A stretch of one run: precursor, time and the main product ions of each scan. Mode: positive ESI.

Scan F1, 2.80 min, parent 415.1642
m=415.1633 h=100
m=413.2481 h=4
m=413.2080 h=16
m=299.0606 h=3
m=266.0780 h=3
m=264.0865 h=8
m=263.0815 h=60
m=246.0716 h=3
m=245.0705 h=45
m=227.0576 h=17
m=211.0915 h=5
m=209.0516 h=5
m=149.0619 h=3
m=144.0733 h=4

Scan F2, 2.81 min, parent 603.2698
m=433.1739 h=3
m=431.1477 h=1
m=417.1733 h=5
m=416.1693 h=27
m=415.1646 h=100
m=415.0964 h=2
m=415.0641 h=1
m=365.1371 h=2
m=291.1242 h=1
m=263.0806 h=13
m=245.0688 h=16
m=228.0576 h=1
m=227.0582 h=8
m=209.0775 h=1

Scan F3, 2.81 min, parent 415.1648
m=415.1669 h=100
m=413.1929 h=11
m=281.0827 h=11
m=264.0859 h=13
m=263.0814 h=82
m=245.0720 h=58
m=227.0607 h=27
m=221.1403 h=11
m=188.1034 h=20
m=177.1095 h=30
m=166.0883 h=17
m=144.0775 h=14
m=133.0815 h=48
m=89.0554 h=55

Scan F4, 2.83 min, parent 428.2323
m=428.2300 h=100
m=426.2827 h=3
m=426.2205 h=3
m=425.7230 h=8
m=413.1290 h=3
m=362.2417 h=3
m=301.1122 h=5
m=299.1078 h=4
m=267.1564 h=3
m=232.1337 h=4
m=189.1133 h=3
m=177.1159 h=4
m=133.0837 h=7
m=115.0771 h=3

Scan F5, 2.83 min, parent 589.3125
m=589.3145 h=100
m=587.2953 h=16
m=587.1734 h=4
m=586.8072 h=12
m=586.3024 h=23
m=578.8337 h=4
m=331.1767 h=6
m=318.1373 h=4
m=307.1534 h=17
m=291.1230 h=4
m=211.0651 h=4
m=177.1121 h=9
m=133.0863 h=9
m=89.0575 h=7

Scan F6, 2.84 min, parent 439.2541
m=439.2575 h=21
m=437.2496 h=22
m=436.7270 h=26
m=301.2305 h=10
m=283.1775 h=17
m=254.1476 h=17
m=221.1380 h=30
m=188.1013 h=55
m=177.1084 h=45
m=166.0873 h=47
m=155.0970 h=17
m=144.0746 h=74
m=133.0813 h=63
m=89.0560 h=100

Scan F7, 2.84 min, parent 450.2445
m=450.2449 h=100
m=448.2359 h=2
m=447.7404 h=3
m=447.2339 h=3
m=440.2762 h=2
m=439.7570 h=2
m=232.1276 h=1
m=210.1189 h=3
m=188.1031 h=2
m=177.1073 h=2
m=144.0745 h=2
m=133.0844 h=3
m=124.0805 h=2
m=89.0552 h=6

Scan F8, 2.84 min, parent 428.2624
m=274.8844 h=10
m=246.1143 h=10
m=243.1566 h=10
m=239.1496 h=11
m=199.1215 h=13
m=177.1128 h=42
m=164.1067 h=12
m=155.0973 h=20
m=146.0938 h=14
m=133.0826 h=100
m=124.0801 h=36
m=102.0646 h=30
m=89.0555 h=80
m=80.0506 h=15

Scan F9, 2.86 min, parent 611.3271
m=611.3238 h=100
m=609.3104 h=12
m=608.8242 h=8
m=608.3139 h=20
m=492.8027 h=6
m=366.1453 h=11
m=337.1084 h=10
m=323.1961 h=7
m=267.1532 h=9
m=243.1220 h=10
m=221.1338 h=9
m=155.0691 h=10
m=133.0804 h=25
m=89.0580 h=9

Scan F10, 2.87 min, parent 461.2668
m=459.2459 h=18
m=254.1436 h=18
m=221.1382 h=14
m=211.1099 h=12
m=210.1171 h=28
m=188.1022 h=45
m=178.1155 h=15
m=177.1110 h=60
m=166.0882 h=100
m=144.0762 h=37
m=133.0828 h=68
m=131.0652 h=11
m=102.0673 h=10
m=89.0571 h=62

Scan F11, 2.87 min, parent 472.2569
m=472.2578 h=100
m=470.2572 h=4
m=469.7590 h=6
m=469.2469 h=8
m=461.2675 h=2
m=297.1476 h=8
m=283.1782 h=3
m=265.1410 h=6
m=233.0792 h=3
m=232.1286 h=2
m=221.1393 h=2
m=210.1104 h=3
m=188.1018 h=5
m=89.0539 h=5

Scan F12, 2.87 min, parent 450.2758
m=296.1088 h=10
m=267.0874 h=11
m=265.1647 h=14
m=221.1364 h=39
m=199.1204 h=14
m=183.0992 h=14
m=177.1116 h=60
m=155.0978 h=26
m=146.0918 h=16
m=133.0842 h=100
m=102.0613 h=30
m=89.0550 h=71
m=87.0366 h=22
m=80.0488 h=17

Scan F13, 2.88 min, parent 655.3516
m=655.3494 h=100
m=653.3365 h=9
m=653.2918 h=4
m=652.8374 h=14
m=652.3338 h=7
m=645.3705 h=3
m=644.8486 h=7
m=644.3645 h=5
m=353.2078 h=4
m=339.1117 h=6
m=338.1075 h=24
m=337.1050 h=21
m=153.0916 h=4
m=133.0811 h=4

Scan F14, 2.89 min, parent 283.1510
m=283.1534 h=100
m=281.1332 h=6
m=252.1017 h=5
m=246.2324 h=5
m=219.0871 h=5
m=218.0959 h=5
m=209.0970 h=6
m=209.0043 h=5
m=199.1713 h=6
m=197.2321 h=5
m=177.0105 h=5
m=125.0959 h=4
m=123.0740 h=4
m=115.0755 h=6

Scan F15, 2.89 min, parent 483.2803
m=481.2391 h=40
m=254.1456 h=18
m=243.1497 h=30
m=232.1290 h=38
m=221.1379 h=35
m=210.1179 h=62
m=188.0999 h=91
m=177.1123 h=28
m=166.0883 h=100
m=144.0763 h=28
m=133.0839 h=91
m=131.0686 h=23
m=124.0780 h=21
m=89.0559 h=100

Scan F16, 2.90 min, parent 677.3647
m=677.3629 h=100
m=675.3555 h=9
m=674.8607 h=10
m=674.3514 h=13
m=666.8833 h=5
m=666.3699 h=5
m=569.3080 h=4
m=366.1515 h=4
m=365.1761 h=4
m=365.1360 h=36
m=337.1072 h=21
m=305.1540 h=4
m=177.1115 h=5
m=89.0571 h=6

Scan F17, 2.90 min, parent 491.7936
m=489.1439 h=20
m=483.7755 h=42
m=483.2805 h=20
m=302.0291 h=20
m=239.1238 h=26
m=228.9646 h=20
m=177.1108 h=41
m=168.1079 h=25
m=166.0936 h=28
m=155.0988 h=25
m=133.0814 h=91
m=124.0762 h=40
m=102.0613 h=20
m=89.0556 h=100

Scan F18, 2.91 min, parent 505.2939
m=505.2935 h=16
m=502.2666 h=24
m=337.0995 h=25
m=254.1449 h=30
m=232.1283 h=24
m=221.1381 h=30
m=210.1155 h=35
m=199.1221 h=17
m=188.1039 h=33
m=177.1138 h=69
m=166.0858 h=33
m=144.0751 h=68
m=133.0833 h=100
m=89.0544 h=82

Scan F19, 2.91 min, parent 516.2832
m=516.2836 h=100
m=514.2748 h=3
m=513.7981 h=5
m=513.7753 h=5
m=513.2748 h=13
m=505.2978 h=3
m=446.7166 h=2
m=417.1558 h=2
m=233.0760 h=2
m=210.1154 h=4
m=166.0892 h=4
m=144.0769 h=3
m=133.0834 h=4
m=89.0539 h=3

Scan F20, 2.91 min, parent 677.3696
m=677.3657 h=100
m=666.8691 h=15
m=666.3771 h=23
m=394.7305 h=16
m=365.1903 h=19
m=365.1383 h=67
m=337.1041 h=84
m=331.1777 h=12
m=305.1519 h=13
m=283.1753 h=17
m=228.1326 h=16
m=134.0904 h=16
m=133.0854 h=42
m=89.0558 h=32

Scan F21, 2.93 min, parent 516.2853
m=516.2832 h=100
m=513.7772 h=8
m=513.2684 h=20
m=505.2996 h=6
m=307.1546 h=10
m=302.9874 h=6
m=233.0796 h=7
m=221.1398 h=7
m=199.1236 h=9
m=177.1126 h=17
m=166.0881 h=5
m=155.0986 h=9
m=133.0827 h=21
m=89.0570 h=13

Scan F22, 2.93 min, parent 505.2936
m=459.1396 h=16
m=317.0648 h=10
m=314.0665 h=9
m=313.0587 h=100
m=307.0338 h=11
m=296.0526 h=11
m=295.0508 h=90
m=285.0650 h=23
m=267.0537 h=30
m=233.0771 h=14
m=188.1029 h=11
m=160.9899 h=10
m=149.0591 h=9
m=133.0831 h=9

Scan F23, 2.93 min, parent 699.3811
m=699.3740 h=100
m=697.3696 h=26
m=696.8580 h=10
m=494.1649 h=10
m=493.1716 h=26
m=360.0152 h=9
m=331.1854 h=10
m=319.0994 h=8
m=301.0960 h=13
m=287.1531 h=8
m=181.0506 h=9
m=177.1126 h=9
m=133.0810 h=10
m=89.0567 h=12

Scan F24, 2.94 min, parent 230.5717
m=225.0650 h=20
m=215.0227 h=39
m=207.0533 h=17
m=197.0122 h=36
m=184.0000 h=3
m=181.0378 h=7
m=178.9996 h=15
m=163.0268 h=10
m=160.9880 h=9
m=150.0595 h=15
m=149.0575 h=17
m=145.0197 h=4
m=106.0318 h=8
m=105.0302 h=100

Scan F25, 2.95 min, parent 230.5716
m=225.0634 h=17
m=215.0217 h=28
m=207.0525 h=6
m=197.0119 h=30
m=181.0368 h=8
m=180.0003 h=4
m=179.0003 h=18
m=163.0282 h=16
m=160.9889 h=7
m=150.0599 h=8
m=149.0568 h=19
m=145.0137 h=6
m=106.0308 h=10
m=105.0304 h=100

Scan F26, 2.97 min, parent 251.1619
m=251.1615 h=100
m=247.1075 h=4
m=229.0774 h=4
m=220.1004 h=5
m=215.0145 h=5
m=214.0845 h=5
m=211.0734 h=4
m=192.1021 h=4
m=189.1346 h=4
m=177.0540 h=5
m=164.0698 h=5
m=144.0939 h=5
m=106.0402 h=7
m=90.0491 h=4

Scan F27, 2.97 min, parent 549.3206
m=549.3125 h=2
m=547.2964 h=2
m=394.1437 h=1
m=393.8673 h=2
m=339.2882 h=1
m=339.1093 h=4
m=338.1090 h=17
m=337.1057 h=100
m=233.0780 h=10
m=166.0883 h=4
m=153.0781 h=1
m=133.0843 h=2
m=103.0369 h=1
m=89.0555 h=5

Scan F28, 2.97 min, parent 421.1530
m=421.1541 h=100
m=419.2111 h=14
m=419.1674 h=10
m=406.8679 h=8
m=386.1126 h=9
m=288.9742 h=8
m=247.0895 h=13
m=233.0752 h=10
m=229.0749 h=19
m=202.0989 h=10
m=195.1006 h=8
m=180.0054 h=8
m=165.0873 h=8
m=149.0533 h=15

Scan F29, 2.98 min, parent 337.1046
m=337.1045 h=100
m=335.1836 h=15
m=331.2222 h=1
m=311.1871 h=1
m=303.1258 h=1
m=279.1122 h=1
m=231.1060 h=1
m=230.0654 h=1
m=220.0717 h=1
m=215.0139 h=1
m=195.1019 h=2
m=195.0688 h=1
m=181.0517 h=1
m=123.1138 h=1

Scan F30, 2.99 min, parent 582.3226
m=582.3243 h=100
m=580.3157 h=11
m=579.3156 h=9
m=337.1025 h=11
m=267.1547 h=8
m=243.1478 h=9
m=221.1378 h=20
m=178.1143 h=7
m=177.1118 h=43
m=155.0988 h=19
m=133.0835 h=83
m=124.0769 h=16
m=89.0551 h=37
m=87.0445 h=7

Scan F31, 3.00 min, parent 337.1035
m=337.1056 h=100
m=335.1826 h=20
m=305.1378 h=1
m=283.1239 h=1
m=275.9299 h=1
m=249.0868 h=1
m=225.1156 h=1
m=214.9962 h=1
m=153.0466 h=1
m=149.0960 h=1
m=138.0981 h=1
m=125.0945 h=1
m=99.0396 h=1
m=81.0659 h=1

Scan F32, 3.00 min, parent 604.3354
m=604.3373 h=100
m=602.3448 h=6
m=601.8373 h=4
m=601.3311 h=6
m=593.8505 h=4
m=365.1385 h=5
m=296.1001 h=3
m=243.1471 h=3
m=221.1339 h=3
m=199.1240 h=3
m=177.1117 h=6
m=144.0763 h=6
m=133.0848 h=10
m=89.0555 h=4

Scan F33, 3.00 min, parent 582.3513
m=580.3648 h=19
m=579.3141 h=25
m=547.3257 h=26
m=520.1896 h=16
m=353.2193 h=19
m=337.1062 h=35
m=267.1596 h=35
m=265.1426 h=18
m=221.1370 h=41
m=177.1098 h=62
m=168.1056 h=22
m=133.0828 h=100
m=124.0742 h=19
m=89.0574 h=31

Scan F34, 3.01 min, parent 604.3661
m=601.8462 h=18
m=601.3220 h=20
m=593.3468 h=20
m=365.1443 h=20
m=337.1059 h=23
m=265.1667 h=22
m=221.1366 h=54
m=199.1257 h=43
m=177.1119 h=100
m=155.0956 h=33
m=134.0815 h=18
m=133.0825 h=72
m=89.0564 h=49
m=87.0378 h=15

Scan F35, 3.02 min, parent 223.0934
m=223.0955 h=100
m=204.1055 h=8
m=201.0985 h=10
m=183.1359 h=25
m=182.0500 h=7
m=178.1354 h=11
m=176.1089 h=27
m=174.0767 h=11
m=171.0151 h=7
m=159.0835 h=10
m=141.0822 h=11
m=139.0668 h=9
m=124.9901 h=9
m=101.0566 h=9

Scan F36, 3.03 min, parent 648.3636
m=648.3639 h=100
m=646.3915 h=11
m=645.8728 h=11
m=645.3615 h=10
m=385.2531 h=3
m=365.1357 h=5
m=338.1098 h=10
m=337.1074 h=74
m=335.1891 h=6
m=333.1722 h=4
m=305.1321 h=3
m=277.0939 h=3
m=177.1116 h=6
m=143.0700 h=3

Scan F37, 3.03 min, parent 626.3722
m=624.3643 h=2
m=624.0291 h=16
m=623.0322 h=100
m=622.0248 h=7
m=542.0111 h=2
m=541.0126 h=2
m=478.9890 h=4
m=365.1403 h=4
m=243.1497 h=2
m=221.1329 h=2
m=177.1095 h=7
m=155.0968 h=2
m=133.0816 h=9
m=89.0555 h=2

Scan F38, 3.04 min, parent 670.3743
m=670.3777 h=100
m=668.3875 h=14
m=667.8919 h=15
m=667.3555 h=6
m=469.1552 h=5
m=365.1934 h=7
m=365.1343 h=8
m=337.1085 h=5
m=281.1705 h=6
m=166.0891 h=7
m=157.0861 h=8
m=133.0807 h=14
m=131.0692 h=5
m=89.0568 h=6

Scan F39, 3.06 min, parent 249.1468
m=249.1468 h=100
m=231.1374 h=3
m=215.0219 h=6
m=205.0114 h=3
m=189.0790 h=3
m=179.0678 h=4
m=176.0749 h=4
m=163.0795 h=4
m=156.0463 h=4
m=137.0046 h=4
m=133.0980 h=3
m=129.0499 h=19
m=105.0299 h=7
m=99.0786 h=5

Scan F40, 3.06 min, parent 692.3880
m=692.3838 h=100
m=591.1002 h=6
m=429.9378 h=7
m=427.4961 h=6
m=425.8954 h=5
m=381.1978 h=7
m=377.2086 h=6
m=365.1125 h=5
m=351.2169 h=6
m=273.1542 h=7
m=155.0961 h=5
m=149.0975 h=5
m=131.0817 h=7
m=89.0546 h=7

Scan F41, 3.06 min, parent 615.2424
m=615.2402 h=100
m=613.3693 h=22
m=613.2473 h=11
m=503.3020 h=10
m=455.2807 h=11
m=405.0042 h=12
m=374.1140 h=11
m=336.1122 h=11
m=335.1960 h=19
m=326.8549 h=10
m=320.0609 h=11
m=304.1238 h=10
m=298.9586 h=10
m=271.1669 h=12

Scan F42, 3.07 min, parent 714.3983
m=714.4025 h=100
m=712.4210 h=45
m=711.9200 h=22
m=703.9134 h=11
m=529.3032 h=11
m=478.1213 h=10
m=474.9483 h=12
m=471.1582 h=10
m=371.1129 h=22
m=367.2101 h=16
m=365.1308 h=14
m=315.1869 h=10
m=281.1656 h=10
m=177.1047 h=11

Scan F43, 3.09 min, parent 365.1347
m=365.1377 h=100
m=363.1810 h=5
m=363.1454 h=5
m=333.1500 h=3
m=332.1514 h=11
m=327.0802 h=3
m=321.2016 h=3
m=307.2215 h=3
m=230.0755 h=3
m=217.0711 h=3
m=206.0865 h=5
m=186.0727 h=3
m=165.0897 h=3
m=123.0773 h=5

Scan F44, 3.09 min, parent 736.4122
m=736.4138 h=100
m=615.8733 h=8
m=528.8047 h=7
m=423.1960 h=8
m=391.0046 h=7
m=348.6961 h=7
m=337.1165 h=7
m=335.1787 h=9
m=315.1957 h=7
m=302.1711 h=9
m=287.1704 h=8
m=260.1555 h=7
m=231.1361 h=7
m=169.0815 h=7

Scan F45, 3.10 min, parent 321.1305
m=321.1308 h=100
m=319.2146 h=5
m=319.1561 h=8
m=319.1147 h=31
m=303.1675 h=7
m=281.0729 h=6
m=247.0911 h=6
m=235.0628 h=6
m=230.2796 h=7
m=228.9047 h=5
m=187.0723 h=6
m=165.0885 h=5
m=153.0718 h=6
m=97.0606 h=7

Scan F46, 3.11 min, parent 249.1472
m=249.1464 h=100
m=247.0708 h=4
m=237.1075 h=2
m=231.1725 h=2
m=217.0962 h=4
m=217.0748 h=3
m=213.0977 h=3
m=198.9552 h=2
m=175.0562 h=3
m=171.1132 h=2
m=169.1196 h=3
m=143.1045 h=2
m=135.0777 h=3
m=109.0404 h=2

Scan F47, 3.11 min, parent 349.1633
m=349.1610 h=100
m=347.1496 h=16
m=344.0879 h=14
m=303.1143 h=10
m=279.1230 h=11
m=266.1000 h=10
m=207.0984 h=14
m=207.0648 h=11
m=193.1232 h=10
m=186.0403 h=11
m=181.0378 h=9
m=143.0712 h=10
m=141.0861 h=10
m=99.0407 h=10

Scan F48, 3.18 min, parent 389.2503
m=389.2509 h=100
m=387.2249 h=14
m=386.7801 h=5
m=374.0785 h=8
m=355.1319 h=7
m=346.2495 h=5
m=331.0253 h=6
m=330.2260 h=5
m=329.2359 h=5
m=310.9220 h=7
m=300.8603 h=5
m=235.0828 h=5
m=199.0658 h=5
m=192.0741 h=5

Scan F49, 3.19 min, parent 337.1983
m=337.1976 h=100
m=335.2609 h=8
m=335.2402 h=5
m=335.1791 h=18
m=318.2564 h=5
m=317.1526 h=7
m=313.0891 h=4
m=257.0809 h=5
m=237.1086 h=6
m=227.1140 h=5
m=215.0883 h=5
m=167.0351 h=4
m=149.0538 h=4
m=81.0650 h=5

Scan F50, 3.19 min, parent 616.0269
m=613.3407 h=81
m=612.8224 h=88
m=540.0079 h=76
m=484.7272 h=60
m=404.0444 h=62
m=365.1791 h=74
m=349.9659 h=100
m=338.1078 h=60
m=337.1072 h=100
m=319.0919 h=67
m=247.9331 h=76
m=190.1309 h=60
m=188.1055 h=76
m=169.0859 h=91

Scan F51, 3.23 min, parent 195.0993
m=195.0975 h=100
m=186.0838 h=10
m=182.0641 h=8
m=172.0418 h=9
m=170.9995 h=8
m=165.0363 h=5
m=157.0715 h=7
m=136.0795 h=5
m=135.1156 h=6
m=134.0402 h=6
m=133.0954 h=11
m=118.0697 h=5
m=109.0992 h=5
m=89.0546 h=6

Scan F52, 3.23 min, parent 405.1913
m=405.1895 h=100
m=403.2734 h=11
m=403.2155 h=18
m=389.0447 h=12
m=387.2184 h=15
m=370.2506 h=11
m=368.2604 h=9
m=337.0856 h=11
m=321.1375 h=10
m=313.2065 h=11
m=278.1213 h=13
m=247.0889 h=13
m=233.0772 h=38
m=163.0755 h=10

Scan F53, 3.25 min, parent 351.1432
m=351.1413 h=100
m=349.1985 h=90
m=349.1650 h=38
m=333.2067 h=16
m=296.2326 h=8
m=294.1208 h=9
m=291.1210 h=22
m=255.0939 h=10
m=243.9287 h=8
m=237.1113 h=13
m=223.0313 h=8
m=194.0486 h=8
m=165.0224 h=9
m=141.0880 h=8

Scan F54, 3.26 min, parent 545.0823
m=476.5746 h=3
m=339.1162 h=5
m=338.1107 h=22
m=337.2021 h=6
m=337.1060 h=100
m=337.0638 h=7
m=336.1932 h=4
m=335.1839 h=6
m=333.2041 h=3
m=303.0493 h=3
m=233.0818 h=14
m=226.0988 h=4
m=133.0825 h=6
m=80.0574 h=4

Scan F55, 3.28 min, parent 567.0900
m=565.3627 h=19
m=565.3039 h=23
m=403.0376 h=10
m=369.1236 h=9
m=338.1160 h=45
m=337.1083 h=100
m=315.1507 h=9
m=295.1520 h=10
m=221.1371 h=8
m=175.1063 h=12
m=167.0624 h=11
m=133.0821 h=12
m=81.0282 h=9
m=80.0501 h=9

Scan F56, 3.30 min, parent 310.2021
m=310.2039 h=100
m=308.2191 h=7
m=293.2099 h=7
m=205.1203 h=4
m=193.0448 h=6
m=179.1090 h=5
m=151.0715 h=11
m=144.1010 h=5
m=133.0626 h=7
m=128.1063 h=14
m=125.0934 h=5
m=121.0654 h=6
m=105.0308 h=10
m=100.0727 h=9

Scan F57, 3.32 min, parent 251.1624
m=251.1595 h=100
m=245.0716 h=4
m=241.1313 h=8
m=225.0995 h=8
m=220.1324 h=6
m=218.1085 h=6
m=214.0689 h=8
m=207.1384 h=6
m=185.0672 h=7
m=180.0069 h=6
m=177.0909 h=6
m=170.9706 h=6
m=142.0773 h=6
m=124.0413 h=8

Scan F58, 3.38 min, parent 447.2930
m=447.2969 h=100
m=433.2486 h=6
m=393.2306 h=7
m=387.2063 h=7
m=356.1932 h=6
m=339.0703 h=5
m=261.1075 h=6
m=253.0189 h=7
m=244.0633 h=6
m=243.0533 h=7
m=227.1347 h=6
m=179.0027 h=6
m=163.0650 h=10
m=161.0953 h=8

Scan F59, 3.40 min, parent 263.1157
m=263.1157 h=29
m=261.1107 h=100
m=253.1768 h=2
m=245.1547 h=2
m=244.2141 h=2
m=214.2238 h=2
m=213.1217 h=2
m=203.1139 h=1
m=202.1146 h=1
m=171.0173 h=1
m=165.9923 h=1
m=163.0732 h=2
m=155.1070 h=1
m=138.0387 h=2

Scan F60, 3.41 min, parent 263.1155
m=263.1169 h=23
m=261.1090 h=100
m=252.0251 h=1
m=212.9846 h=2
m=210.0552 h=1
m=135.1146 h=1
m=105.0302 h=1

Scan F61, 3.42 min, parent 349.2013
m=349.1993 h=100
m=347.1521 h=13
m=347.1086 h=11
m=347.0844 h=7
m=330.2673 h=5
m=295.2285 h=6
m=285.1244 h=7
m=277.2196 h=6
m=258.1061 h=9
m=207.1490 h=6
m=200.0438 h=5
m=175.0745 h=5
m=160.9851 h=5
m=155.1072 h=16

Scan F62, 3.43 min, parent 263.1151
m=263.1169 h=28
m=261.1096 h=100
m=253.0168 h=2
m=105.0294 h=1

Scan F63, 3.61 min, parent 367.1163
m=367.1146 h=26
m=365.2290 h=6
m=365.1378 h=100
m=356.1791 h=3
m=348.1900 h=5
m=337.1143 h=5
m=286.1412 h=4
m=286.0159 h=3
m=285.0904 h=5
m=275.2099 h=5
m=205.1334 h=3
m=195.1030 h=3
m=180.9677 h=5
m=97.1025 h=5

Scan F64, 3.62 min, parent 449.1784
m=449.1790 h=100
m=447.2662 h=5
m=447.0459 h=2
m=446.3184 h=2
m=442.2882 h=2
m=430.2643 h=2
m=429.2474 h=2
m=334.1022 h=2
m=333.0940 h=8
m=292.1291 h=2
m=259.1511 h=2
m=227.1371 h=2
m=193.1193 h=2
m=133.0617 h=2

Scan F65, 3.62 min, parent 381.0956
m=381.0942 h=100
m=379.3022 h=4
m=379.2228 h=6
m=379.1851 h=4
m=352.1758 h=3
m=331.2169 h=3
m=283.0319 h=4
m=267.1101 h=4
m=234.0740 h=9
m=233.0770 h=16
m=222.0496 h=5
m=183.2139 h=3
m=170.9975 h=5
m=109.0633 h=5

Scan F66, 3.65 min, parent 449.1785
m=449.1767 h=100
m=447.2403 h=4
m=446.3181 h=5
m=341.1038 h=4
m=333.1607 h=4
m=229.0630 h=5
m=194.0927 h=5
m=193.0833 h=10
m=183.1409 h=4
m=183.1158 h=4
m=149.0584 h=87
m=149.0199 h=25
m=105.0279 h=4
m=89.0554 h=14

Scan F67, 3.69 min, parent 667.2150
m=665.3421 h=5
m=665.2690 h=3
m=609.2551 h=3
m=503.1518 h=2
m=397.1848 h=3
m=355.1783 h=4
m=355.0962 h=3
m=354.1030 h=23
m=353.0995 h=100
m=351.2159 h=3
m=351.1785 h=2
m=338.1084 h=12
m=337.1062 h=61
m=337.0439 h=2

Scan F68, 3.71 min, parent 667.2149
m=665.4528 h=7
m=665.2714 h=6
m=610.2610 h=8
m=609.2540 h=16
m=489.2150 h=12
m=379.2126 h=7
m=354.2364 h=6
m=354.0994 h=22
m=353.1022 h=100
m=338.1121 h=18
m=337.2004 h=8
m=337.1058 h=53
m=227.1433 h=7
m=223.1389 h=8

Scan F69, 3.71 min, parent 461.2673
m=461.2625 h=100
m=459.2413 h=18
m=459.1887 h=16
m=441.2497 h=13
m=432.1494 h=11
m=318.0713 h=10
m=295.1525 h=14
m=291.1815 h=10
m=290.2086 h=16
m=276.2042 h=10
m=271.1740 h=10
m=227.1289 h=14
m=215.1169 h=11
m=120.0389 h=10

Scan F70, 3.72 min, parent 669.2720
m=669.2728 h=100
m=667.3556 h=3
m=611.2437 h=3
m=610.2488 h=9
m=609.2488 h=21
m=601.2910 h=3
m=550.2386 h=5
m=549.2280 h=8
m=369.1606 h=4
m=354.0996 h=7
m=353.0963 h=24
m=337.1054 h=26
m=319.1626 h=4
m=143.0821 h=3

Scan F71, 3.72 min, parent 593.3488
m=593.3457 h=100
m=591.3518 h=10
m=591.3105 h=7
m=591.2398 h=7
m=573.3446 h=7
m=509.3243 h=5
m=385.2197 h=6
m=354.1013 h=10
m=353.2014 h=6
m=353.0989 h=43
m=295.2050 h=6
m=262.1122 h=8
m=261.1122 h=22
m=176.1050 h=5

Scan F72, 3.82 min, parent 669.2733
m=669.2722 h=100
m=667.3714 h=6
m=667.3192 h=5
m=667.2784 h=5
m=666.4368 h=5
m=610.2555 h=6
m=609.2578 h=20
m=550.2355 h=7
m=549.2225 h=10
m=353.2198 h=7
m=337.1046 h=10
m=313.1829 h=7
m=253.1579 h=11
m=185.1333 h=5

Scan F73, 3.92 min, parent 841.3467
m=841.3458 h=100
m=839.4286 h=2
m=839.3365 h=2
m=798.1304 h=1
m=783.3362 h=4
m=782.3354 h=4
m=781.3239 h=16
m=722.3121 h=3
m=721.3011 h=8
m=662.2950 h=2
m=661.2904 h=3
m=298.1749 h=2
m=280.1742 h=3
m=279.1850 h=2

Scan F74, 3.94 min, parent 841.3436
m=841.3448 h=100
m=783.3320 h=3
m=782.3311 h=10
m=781.3248 h=24
m=721.3043 h=6
m=601.2596 h=2
m=541.2325 h=2
m=481.2104 h=2
m=399.2210 h=2
m=357.2071 h=2
m=340.2030 h=2
m=279.1711 h=4
m=237.1673 h=1
m=221.1294 h=1

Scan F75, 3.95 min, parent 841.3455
m=841.3447 h=100
m=839.3189 h=2
m=783.3395 h=3
m=782.3260 h=9
m=781.3226 h=21
m=723.3128 h=2
m=722.3002 h=2
m=721.3004 h=8
m=661.2910 h=2
m=602.2593 h=2
m=499.6570 h=2
m=339.2000 h=5
m=193.0934 h=2
m=175.1210 h=2

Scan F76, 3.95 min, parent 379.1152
m=379.1134 h=100
m=377.2295 h=8
m=360.2951 h=5
m=357.1972 h=5
m=318.9919 h=5
m=265.1370 h=10
m=257.0771 h=5
m=247.0834 h=5
m=226.2204 h=7
m=149.0616 h=4
m=135.1138 h=4
m=133.0229 h=5
m=107.0806 h=9
m=105.0307 h=7

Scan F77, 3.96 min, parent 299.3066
m=299.3054 h=92
m=281.1638 h=5
m=278.9717 h=3
m=255.2504 h=16
m=254.2480 h=100
m=248.1378 h=4
m=231.0954 h=4
m=209.0680 h=3
m=168.1095 h=3
m=168.0072 h=3
m=165.1333 h=4
m=163.0758 h=3
m=149.0611 h=3
m=138.0961 h=3

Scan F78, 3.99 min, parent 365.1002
m=365.1015 h=100
m=363.3282 h=3
m=363.2208 h=3
m=353.7436 h=2
m=291.1979 h=2
m=279.1432 h=2
m=257.1378 h=2
m=243.0985 h=3
m=241.1339 h=2
m=211.1455 h=2
m=180.9893 h=3
m=152.9871 h=2
m=141.0899 h=2
m=105.0301 h=2

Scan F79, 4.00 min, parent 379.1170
m=379.1173 h=100
m=377.3092 h=11
m=377.2299 h=9
m=349.1673 h=5
m=345.2025 h=5
m=333.1961 h=7
m=303.0707 h=5
m=247.0817 h=7
m=225.1201 h=6
m=192.0686 h=5
m=175.1114 h=5
m=149.0560 h=9
m=135.0787 h=5
m=105.0379 h=6

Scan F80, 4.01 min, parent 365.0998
m=365.1018 h=100
m=363.3510 h=8
m=363.3177 h=7
m=363.2286 h=8
m=324.9967 h=10
m=315.1691 h=8
m=313.0977 h=6
m=293.1097 h=6
m=245.1154 h=8
m=208.1380 h=6
m=198.9997 h=8
m=180.9911 h=29
m=180.1743 h=7
m=150.0587 h=6

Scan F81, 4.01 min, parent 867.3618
m=867.3600 h=100
m=808.3496 h=8
m=807.3480 h=15
m=747.3142 h=5
m=678.9896 h=5
m=637.2978 h=4
m=627.2742 h=5
m=556.8738 h=4
m=553.3420 h=6
m=454.1696 h=4
m=453.1643 h=20
m=437.1950 h=7
m=333.2817 h=4
m=195.1175 h=5

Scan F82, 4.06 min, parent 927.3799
m=927.3829 h=100
m=925.3875 h=2
m=923.4272 h=2
m=869.3754 h=3
m=868.3598 h=6
m=867.3661 h=14
m=808.3454 h=1
m=807.3412 h=8
m=747.3318 h=2
m=687.2932 h=1
m=642.2800 h=1
m=611.2727 h=1
m=365.2141 h=2
m=195.1153 h=2

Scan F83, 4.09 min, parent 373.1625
m=373.1621 h=100
m=371.2810 h=10
m=342.4150 h=8
m=337.2837 h=11
m=336.2866 h=28
m=328.2752 h=9
m=293.2197 h=8
m=277.2170 h=10
m=268.2643 h=39
m=253.2166 h=11
m=197.0817 h=9
m=175.1433 h=10
m=149.0564 h=9
m=102.0550 h=10

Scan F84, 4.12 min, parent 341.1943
m=341.1951 h=100
m=339.2520 h=17
m=339.1172 h=17
m=338.1139 h=5
m=330.2182 h=4
m=325.2001 h=11
m=317.1888 h=4
m=304.2624 h=8
m=285.1320 h=10
m=280.2673 h=11
m=189.1123 h=6
m=163.0747 h=45
m=105.0264 h=4
m=95.0801 h=5

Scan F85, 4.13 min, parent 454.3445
m=454.3454 h=100
m=452.2665 h=7
m=421.7399 h=7
m=415.1672 h=7
m=408.3402 h=7
m=383.2434 h=7
m=381.3366 h=14
m=231.1128 h=6
m=209.0795 h=7
m=204.1432 h=7
m=194.1252 h=8
m=173.1331 h=7
m=167.0792 h=7
m=145.0150 h=8

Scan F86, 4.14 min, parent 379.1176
m=379.1212 h=69
m=377.3186 h=49
m=361.1895 h=9
m=341.2845 h=12
m=317.3000 h=10
m=317.2650 h=33
m=316.2630 h=100
m=257.1160 h=7
m=209.1146 h=9
m=165.1215 h=10
m=157.0770 h=7
m=125.0991 h=10
m=118.0463 h=16
m=81.0647 h=9

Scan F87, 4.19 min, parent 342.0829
m=342.0825 h=19
m=340.1144 h=8
m=285.0281 h=15
m=284.0305 h=13
m=283.0265 h=79
m=281.0309 h=10
m=267.0129 h=9
m=265.0149 h=19
m=238.9999 h=20
m=163.0737 h=12
m=150.0602 h=9
m=149.0577 h=100
m=106.0344 h=11
m=105.0297 h=89

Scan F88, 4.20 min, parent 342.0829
m=342.0838 h=14
m=340.1187 h=10
m=285.0277 h=15
m=284.0273 h=9
m=283.0277 h=80
m=281.0313 h=6
m=280.2617 h=8
m=265.0063 h=9
m=238.9978 h=13
m=220.9880 h=6
m=182.9752 h=6
m=163.0733 h=18
m=149.0582 h=100
m=105.0305 h=70

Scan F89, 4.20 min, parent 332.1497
m=285.0661 h=1
m=269.2721 h=2
m=267.0586 h=2
m=215.0237 h=1
m=197.0096 h=2
m=150.0610 h=11
m=149.0579 h=100
m=105.0298 h=8

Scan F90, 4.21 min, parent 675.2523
m=675.2517 h=100
m=571.2599 h=5
m=554.2504 h=6
m=553.2466 h=28
m=493.0883 h=6
m=493.0486 h=4
m=475.0773 h=8
m=379.1453 h=6
m=366.1408 h=4
m=365.1360 h=75
m=363.1240 h=13
m=360.3136 h=10
m=338.1057 h=4
m=337.1048 h=56

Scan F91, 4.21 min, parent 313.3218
m=313.3220 h=24
m=294.2784 h=3
m=269.2660 h=2
m=268.2627 h=14
m=150.0609 h=4
m=149.0579 h=100
m=105.0304 h=5

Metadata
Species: Homo sapiens
MS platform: maXis
Material: skin
Clinical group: healthy
Data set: DrugMetabolism
Keywords: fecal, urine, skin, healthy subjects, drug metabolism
